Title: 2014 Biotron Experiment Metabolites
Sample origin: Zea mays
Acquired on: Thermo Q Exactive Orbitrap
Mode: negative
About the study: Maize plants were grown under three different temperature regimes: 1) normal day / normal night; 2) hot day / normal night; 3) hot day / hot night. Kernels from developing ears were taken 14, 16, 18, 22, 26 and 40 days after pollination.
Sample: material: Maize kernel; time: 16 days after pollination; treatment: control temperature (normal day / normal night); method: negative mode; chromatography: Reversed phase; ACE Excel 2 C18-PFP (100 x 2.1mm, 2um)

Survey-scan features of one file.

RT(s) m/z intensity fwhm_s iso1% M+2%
512 213.074 6.5e4 5 - -
512 289.976 1.2e5 4 - -
512 357.963 8.9e4 4 - -
512 248.009 8.7e4 4 - -
512 370.102 7.0e4 4 - -
512 260.873 5.5e4 69 - -
512 212.032 4.2e4 4 - -
512 483.982 3.9e4 6 - -
513 146.061 4.6e5 4 12 -
513 341.991 1.6e5 5 17 -
513 274.003 1.6e5 4 12 -
513 471.077 1.3e5 3 30 -
513 387.995 1.2e5 5 19 -
513 415.994 8.8e4 5 - -
513 144.045 8.3e4 5 - -
513 439.086 7.8e4 4 - -
513 310.009 7.5e4 4 - -
513 539.066 5.4e4 3 24 -
513 462.001 5.1e4 5 - -
513 377.997 4.9e4 4 - -
513 477.965 4.5e4 6 - -
513 348.008 3.4e5 5 13 -
513 320.009 2.3e5 4 17 -
513 96.960 2.1e5 29 - -
513 409.978 1.3e5 4 15 -
513 315.996 1.2e5 4 - -
513 403.090 7.8e4 3 30 -
513 269.991 4.2e4 4 - -
513 317.994 3.8e4 4 - -
514 371.098 3.2e5 4 18 -
514 394.012 1.7e5 4 - -
514 209.082 1.3e5 4 - -
514 719.193 8.7e4 15 - -
514 403.125 8.4e4 4 - -
514 425.951 4.2e4 6 - -
514 187.098 3.8e4 20 - -
514 185.082 3.8e4 7 - -
514 113.018 3.9e4 4 - -
515 353.051 4.4e4 5 - -
515 194.988 1.2e5 65 - -
515 451.105 4.5e4 3 - -
515 619.092 4.3e4 7 - -
516 367.103 1.6e5 5 16 -
516 397.114 9.8e4 6 26 -
516 498.160 5.3e4 5 - -
516 276.088 3.8e4 10 - -
516 450.101 1.9e5 4 - -
516 534.138 4.3e4 4 - -
516 680.141 4.2e4 4 39 -
516 435.090 3.8e4 5 - -
516 612.153 1.5e5 5 30 8
517 113.017 4.6e4 5 - -
518 366.119 1.2e5 5 20 -
518 75.008 1.0e5 3 - -
518 144.943 4.3e4 94 - -
520 304.914 1.4e5 199 - -
520 263.051 1.1e5 5 13 -
520 121.029 9.3e4 17 - -
520 471.235 4.5e4 3 23 -
520 195.064 2.7e5 5 9 -
521 365.181 7.0e4 4 23 -
521 383.118 1.6e5 10 - -
521 336.109 1.2e5 5 18 -
521 75.008 1.0e5 3 - -
521 320.885 6.4e4 119 - -
521 372.084 5.0e4 9 25 43
521 204.066 4.0e4 5 - -
521 216.066 3.8e4 10 - -
521 305.114 5.7e4 8 - -
523 453.101 2.4e5 4 18 -
523 521.088 7.4e4 4 22 -
523 190.991 6.2e4 29 26 -
524 384.130 1.8e5 5 21 -
524 338.124 1.3e5 4 17 -
524 383.061 7.3e4 6 - -
524 452.117 5.2e4 4 - -
524 146.961 1.6e5 4 - -
525 202.091 4.8e4 5 - -
525 153.019 3.0e5 22 8 -
525 258.916 2.3e5 216 - -
525 394.891 9.9e4 191 - -
525 300.902 7.3e4 178 - -
526 146.961 1.7e5 5 - -
526 140.986 4.7e4 15 - -
527 232.914 1.0e5 188 - -
527 78.958 3.9e4 179 - -
529 579.122 9.3e4 4 32 -
529 647.111 4.0e4 2 39 -
530 188.933 7.1e4 201 - -
530 261.134 4.5e4 5 - -
530 289.082 4.5e5 4 15 -
530 165.055 1.1e5 5 11 -
530 357.070 1.1e5 5 20 -
530 112.972 6.0e4 9 - -
530 217.108 4.8e4 5 - -
531 75.008 1.1e5 19 - -
531 361.222 6.5e4 7 23 -
531 379.052 4.1e4 4 - -
531 187.097 3.9e4 10 - -
531 231.931 9.4e4 282 - -
